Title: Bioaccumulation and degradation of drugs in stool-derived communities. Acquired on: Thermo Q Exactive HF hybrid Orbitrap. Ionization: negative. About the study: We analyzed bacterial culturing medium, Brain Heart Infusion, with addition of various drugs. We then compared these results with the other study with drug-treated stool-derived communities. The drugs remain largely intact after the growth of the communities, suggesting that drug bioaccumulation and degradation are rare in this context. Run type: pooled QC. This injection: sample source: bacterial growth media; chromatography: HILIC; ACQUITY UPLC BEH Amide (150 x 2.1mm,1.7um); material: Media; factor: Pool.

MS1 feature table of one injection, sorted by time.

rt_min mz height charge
1.61 160.0609 8.0e5 -
1.61 188.0560 5.1e5 -
1.61 241.0468 4.7e5 -
1.61 321.1093 3.7e5 -
1.61 389.1680 3.3e5 -
1.61 191.0015 3.2e5 -
1.61 478.1861 2.9e5 -
1.61 181.0171 2.2e5 -
1.61 73.0285 1.6e5 -
1.61 460.2306 1.5e5 -
1.61 437.2406 1.5e5 -
1.61 410.1337 1.5e5 -
1.62 241.0528 6.7e5 -
1.62 393.1340 6.4e5 1
1.62 440.1652 3.3e5 -
1.62 347.1462 1.9e5 -
1.62 80.9642 1.6e5 -
1.62 522.1769 1.4e5 -
1.62 621.3261 1.4e5 -
1.63 279.0930 3.0e5 -
1.63 254.0894 5.3e5 -
1.63 446.2147 2.5e5 -
1.63 183.0771 1.4e5 -
1.64 372.1600 3.4e5 -
1.64 222.0629 2.4e5 -
1.64 614.2873 2.4e5 -
1.64 139.0063 1.4e5 -
1.65 60.2804 6.4e5 -
1.65 469.2305 6.1e5 1
1.65 242.1165 5.5e5 -
1.65 358.1623 2.6e5 -
1.65 527.1820 1.8e5 -
1.65 387.1190 1.3e5 -
1.65 216.0511 1.5e6 1
1.65 197.1291 1.2e6 1
1.65 277.0962 8.6e5 -
1.65 60.2794 6.9e5 -
1.65 376.1725 6.4e5 -
1.65 325.0808 6.3e5 1
1.65 341.0445 5.1e5 -
1.65 387.0497 4.8e5 -
1.65 180.0522 4.7e5 -
1.65 268.1051 4.2e5 -
1.65 167.0555 3.5e5 -
1.65 505.2289 3.2e5 1
1.65 374.1724 3.0e5 -
1.65 313.1309 2.9e5 -
1.65 309.1070 2.7e5 -
1.65 120.8112 1.8e5 -
1.65 616.2992 1.7e5 -
1.65 242.1914 1.7e5 -
1.65 583.1715 1.6e5 -
1.65 450.1883 1.5e5 -
1.65 242.1749 1.4e5 -
1.65 402.1883 1.3e5 -
1.66 487.1909 5.0e5 -
1.66 285.0552 4.7e5 -
1.66 197.0424 4.2e5 -
1.66 170.0232 3.6e5 -
1.66 107.0354 2.5e5 -
1.66 273.1093 2.4e5 -
1.66 134.4836 2.0e5 -
1.66 224.0054 1.7e5 -
1.66 133.6114 1.7e5 -
1.66 359.1363 1.6e5 -
1.66 779.2934 1.6e5 -
1.67 208.0612 4.5e5 -
1.67 252.0876 1.8e5 -
1.67 381.2033 1.7e5 -
1.67 285.0181 1.5e5 -
1.67 317.0876 1.5e5 -
1.67 146.9867 1.3e5 -
1.68 111.0189 1.2e6 -
1.68 220.0977 4.0e5 -
1.68 237.0074 3.4e5 -
1.68 140.0345 2.9e5 -
1.68 471.1737 2.7e5 -
1.68 252.9483 1.7e5 -
1.68 529.1252 1.7e5 -
1.69 299.0343 3.4e5 -
1.69 192.0225 1.4e5 -
1.69 153.0298 1.2e5 -
1.70 360.1050 1.3e6 1
1.70 61.9873 8.4e5 -
1.70 110.0238 7.5e5 -
1.70 60.7651 6.1e5 -
1.70 244.0822 5.7e5 -
1.70 244.0593 4.5e5 -
1.70 329.0203 4.0e5 -
1.70 388.9928 4.0e5 -
1.70 405.1152 3.2e5 -
1.70 379.0816 3.2e5 -
1.70 413.1832 3.0e5 -
1.70 459.1738 2.4e5 -
1.70 344.0737 2.1e5 -
1.70 360.9982 2.0e5 -
1.70 383.9905 1.9e5 -
1.70 518.2255 1.7e5 -
1.70 400.1364 1.7e5 -
1.70 468.0754 1.5e5 -
1.70 487.1136 1.3e5 -
1.70 327.0236 1.4e6 -
1.70 342.9871 1.3e6 1
1.70 495.1179 1.2e6 1
1.70 448.1576 8.3e5 1
1.70 60.7661 7.6e5 -
1.70 333.0941 7.4e5 1
1.70 339.0646 7.4e5 -
1.70 200.0559 6.1e5 -
1.70 452.1313 5.7e5 -
1.70 72.2677 4.9e5 -
1.70 72.2664 4.4e5 -
1.70 311.0500 4.4e5 -
1.70 385.0889 4.4e5 -
1.70 152.0346 3.7e5 -
1.70 375.1164 2.6e5 -
1.70 570.2426 2.6e5 -
1.70 494.1217 2.5e5 -
1.70 361.0891 2.2e5 -
1.70 421.0680 2.1e5 -
1.70 421.0926 2.0e5 -
1.70 504.1843 1.8e5 -
1.70 496.1578 1.8e5 -
1.70 302.5606 1.7e5 -
1.70 475.1029 1.6e5 -
1.70 66.1431 1.5e5 -
1.70 89.2636 1.3e5 -
1.70 288.1089 1.3e5 -
1.71 347.0733 1.0e6 -
1.71 417.1154 2.9e5 -
1.71 389.0618 2.5e5 -
1.71 234.9559 2.1e5 -
1.71 181.0361 1.7e5 -
1.71 391.1364 1.5e5 -
1.71 182.0453 1.3e5 -
1.71 373.0892 1.3e5 -
1.72 544.1689 1.4e6 1
1.72 379.1011 8.9e5 -
1.72 136.0275 5.5e5 -
1.72 92.0245 3.5e5 -
1.72 141.0185 2.7e5 -
1.72 534.2941 2.4e5 -
1.72 341.0398 2.1e5 -
1.72 371.0709 2.0e5 -
1.72 432.1261 1.4e5 -
1.72 402.1154 1.4e5 -
1.73 61.9874 8.0e5 -
1.73 518.1450 6.0e5 -
1.73 260.1139 4.6e5 -
1.73 451.0668 3.4e5 -
1.73 503.2002 2.7e5 -
1.73 489.1841 2.3e5 -
1.73 358.1985 2.2e5 -
1.73 173.9256 2.1e5 -
1.73 445.1596 1.8e5 -
1.73 517.1494 1.6e5 -
1.73 472.1035 1.5e5 -
1.73 191.0192 1.5e6 -
1.73 435.1192 6.1e5 -
1.73 118.0402 4.2e5 -
1.73 103.0028 3.4e5 -
1.73 347.1111 3.3e5 -
1.73 381.0610 2.9e5 -
1.73 245.1141 2.8e5 -
1.73 490.1943 2.7e5 -
1.73 349.1269 2.5e5 -
1.73 310.9973 1.9e5 -
1.73 328.1516 1.7e5 -
1.73 220.0647 1.6e5 -
1.73 296.1251 1.6e5 -
1.73 133.0790 1.5e5 -
1.73 133.0230 1.4e5 -
1.73 291.0831 1.3e5 -
1.74 281.0878 1.1e6 1
1.74 263.0707 6.7e5 -
1.74 322.1046 5.8e5 -
1.74 82.9532 5.7e5 -
1.74 169.0976 5.5e5 -
1.74 139.0506 4.8e5 -
1.74 262.0391 3.9e5 -
1.74 276.0604 3.7e5 -
1.74 488.1793 3.7e5 -
1.74 317.9783 3.4e5 -
1.74 335.1114 3.3e5 -
1.74 370.1005 3.0e5 -
1.74 127.0505 2.3e5 -
1.74 100.0031 2.2e5 -
1.74 402.1283 2.1e5 -
1.74 249.0192 1.7e5 -
1.74 317.0067 1.4e5 -
1.75 148.0430 7.7e5 -
1.75 476.1790 7.4e5 1
1.75 567.1963 5.1e5 1
1.75 399.1521 5.0e5 -
1.75 167.0819 4.2e5 -
1.75 411.1528 3.0e5 -
1.75 305.0425 2.9e5 -
1.75 141.0184 2.9e5 -
1.75 113.0069 2.8e5 -
1.75 421.1345 2.6e5 -
1.75 299.1248 2.3e5 -
1.75 349.0752 2.1e5 -
1.75 292.0828 1.9e5 -
1.75 244.1303 1.9e5 -
1.75 313.0318 1.9e5 -
1.75 279.0591 1.8e5 -
1.75 433.1344 1.7e5 -
1.75 269.1144 1.7e5 -
1.75 204.9808 1.7e5 -
1.75 413.1679 1.7e5 -
1.75 78.2754 1.3e5 -
1.75 132.0295 1.3e5 -
1.75 254.0452 1.3e5 -
1.75 228.0331 1.2e5 -
1.75 541.1726 1.3e6 1
1.75 508.2163 1.3e6 1
1.75 78.0247 9.9e5 -
1.75 191.0491 8.3e5 -
1.75 155.0819 6.4e5 -
1.75 298.9974 6.3e5 -
1.75 201.0875 5.9e5 -
1.75 173.0450 4.7e5 -
1.75 200.0695 2.2e5 -
1.75 299.0160 1.8e5 -
1.75 281.0261 1.6e5 -
1.75 181.0611 1.6e5 -
1.75 331.0223 1.6e5 -
1.75 235.0820 1.6e5 -
1.75 78.2741 1.5e5 -
1.75 475.1582 1.5e5 -
1.75 116.5420 1.5e5 -
1.75 116.5443 1.4e5 -
1.75 286.1408 1.4e5 -
1.76 188.0018 9.9e5 1
1.76 78.0232 8.7e5 -
1.76 458.1462 8.0e5 -
1.76 512.1574 6.3e5 1
1.76 267.0600 4.1e5 -
1.76 364.0665 2.3e5 -
1.76 201.0335 2.2e5 -
1.76 453.0718 2.2e5 -
1.76 313.6498 2.1e5 -
1.76 190.0716 2.0e5 -
1.76 310.5517 1.8e5 -
1.76 146.0452 1.8e5 -
1.76 293.1145 1.3e5 -
1.76 190.0175 1.3e5 -
1.77 249.0550 1.4e6 -
1.77 321.1091 8.0e5 -
1.77 366.0143 8.0e5 -
1.77 329.1353 5.2e5 -
1.77 136.9906 4.9e5 -
1.77 411.2253 4.9e5 -
1.77 526.2270 4.3e5 -
1.77 354.1055 4.3e5 -
1.77 540.1764 3.6e5 -
1.77 350.0511 3.5e5 -
1.77 408.1163 3.5e5 -
1.77 474.0936 3.0e5 -
1.77 141.0186 2.6e5 -
1.77 273.1458 2.3e5 -
1.77 315.1027 2.2e5 -
1.77 247.0393 2.2e5 -
1.77 187.0178 1.8e5 -
1.77 352.0479 1.6e5 -
1.77 138.0189 1.5e5 -
1.77 373.1227 1.4e5 -
1.77 349.0126 1.4e5 -
1.77 291.1999 1.3e5 -
1.78 291.0988 8.3e5 -
1.78 412.0199 3.7e5 -
1.78 440.1422 3.3e5 -
1.78 383.1320 2.9e5 -
1.78 263.1037 1.9e5 -
1.78 192.0331 1.7e5 -
1.78 595.2846 1.4e5 -
1.78 75.0078 6.3e5 -
1.78 358.1445 3.4e5 -
1.78 425.1430 1.6e5 -
1.78 202.0176 1.4e5 -
1.79 362.0922 4.8e5 -
1.79 386.1320 2.6e5 -
1.79 428.1424 1.5e5 -
1.80 328.1878 7.5e5 -
1.80 290.1148 7.0e5 -
1.80 356.1216 5.1e5 -
1.80 348.1777 2.9e5 -
1.80 336.1205 2.6e5 -
1.80 453.2107 1.4e5 -
1.80 333.0939 1.4e5 -
1.80 318.0445 1.3e5 -
1.81 89.0235 1.5e6 -
1.81 113.0347 9.8e5 -
1.81 162.0415 4.5e5 -
1.81 102.9479 2.7e5 -
1.81 404.1829 1.6e5 1
1.81 338.1097 1.5e5 -
1.82 330.1066 7.1e5 1
1.82 250.0569 3.1e5 -
1.82 204.0510 2.1e5 -
1.82 114.0188 1.9e5 -
1.83 146.9379 1.3e6 -
1.83 294.0283 2.4e5 -
1.83 280.0675 1.6e5 -
1.83 282.1559 1.4e5 -
1.83 211.0829 1.3e5 -
1.83 186.1131 8.2e5 -
1.83 165.0776 6.3e5 -
1.83 313.1340 6.1e5 1
1.83 224.1137 4.4e5 -
1.83 309.1014 2.7e5 -
1.83 444.0991 1.7e5 -
1.83 262.0911 1.3e5 -
1.83 188.9326 1.3e5 -
1.83 447.1920 1.2e5 -
1.84 143.0455 8.7e5 1
1.84 319.0783 5.5e5 -
1.84 241.0829 5.0e5 1
1.84 427.1270 2.6e5 -
1.84 169.0613 1.8e5 -
1.84 330.0785 1.3e5 -
1.85 89.0235 1.2e6 -
1.85 425.2408 1.0e6 1
1.85 245.0779 4.9e5 1
1.85 174.9330 2.3e5 -
1.85 197.0563 1.8e5 -
1.85 745.3581 6.7e5 1
1.85 101.0235 5.5e5 -
1.85 184.0610 4.9e5 -
1.85 313.1141 3.0e5 -
1.85 101.0043 1.4e5 -
1.85 191.9968 1.3e5 -
1.86 99.0443 3.8e5 -
1.86 245.1142 2.6e5 -
1.86 261.0880 2.2e5 -
1.87 255.0721 4.2e5 -
1.87 229.1191 3.9e5 1
1.87 215.0493 2.9e5 -
1.87 200.0560 2.3e5 -
1.87 485.2621 1.4e5 -
1.87 216.0875 1.3e5 -
1.87 154.0615 1.3e5 -
1.87 119.0341 7.2e5 -
1.88 600.2504 1.2e6 1
1.88 209.1041 2.1e5 -
1.89 375.1522 3.6e5 -
1.89 455.1675 1.7e5 -
1.89 352.1516 1.2e5 -
1.90 191.0015 9.0e5 1
1.90 426.1497 5.1e5 1
1.90 551.2155 4.6e5 1
1.90 348.1333 3.0e5 1
1.90 338.0996 1.8e5 -
1.90 376.2241 1.2e5 -
1.90 338.1724 1.3e6 1
1.90 389.1568 7.2e5 1
1.90 164.0572 6.0e5 -
1.90 389.0969 4.8e5 1
1.90 588.2689 4.6e5 1
1.90 209.0486 4.0e5 -
1.90 519.2100 3.3e5 -
1.90 419.1129 1.8e5 -
1.90 514.1982 1.3e5 -
1.91 356.2556 1.1e6 1
1.91 336.1203 1.1e6 1
1.91 231.0442 8.5e5 1
1.91 213.0877 7.8e5 -
1.91 124.0620 7.7e5 -
1.91 373.0341 3.8e5 -
1.91 441.1991 3.6e5 -
1.91 295.0913 2.1e5 -
1.91 584.3671 2.0e5 1
1.91 328.1154 1.7e5 -
1.91 459.1557 1.5e5 -
1.91 173.0023 1.4e5 -
1.91 303.1197 1.4e5 -
1.91 381.0194 1.3e5 -
1.91 386.1718 1.3e5 -
1.91 396.1174 1.3e5 -
1.92 116.0708 7.3e5 -
1.92 361.1620 6.9e5 1
1.92 228.1008 5.8e5 -
1.92 518.2260 5.6e5 1
1.92 566.2837 2.2e5 -
1.92 167.0013 1.7e5 -
1.92 370.1984 1.5e5 -
1.92 625.3213 1.5e5 -
1.92 323.1062 1.3e5 -
1.92 263.0805 9.5e5 1
1.92 271.1454 5.6e5 -
1.92 327.0290 3.5e5 -
1.92 427.1371 3.3e5 -
1.92 477.1967 2.3e5 -
1.92 505.2673 2.0e5 -
1.92 113.8058 1.9e5 -
1.92 325.0807 1.7e5 -
1.93 201.0335 1.4e6 1
1.93 152.0226 6.9e5 -
1.93 429.1451 5.5e5 1
1.93 472.1938 5.2e5 1
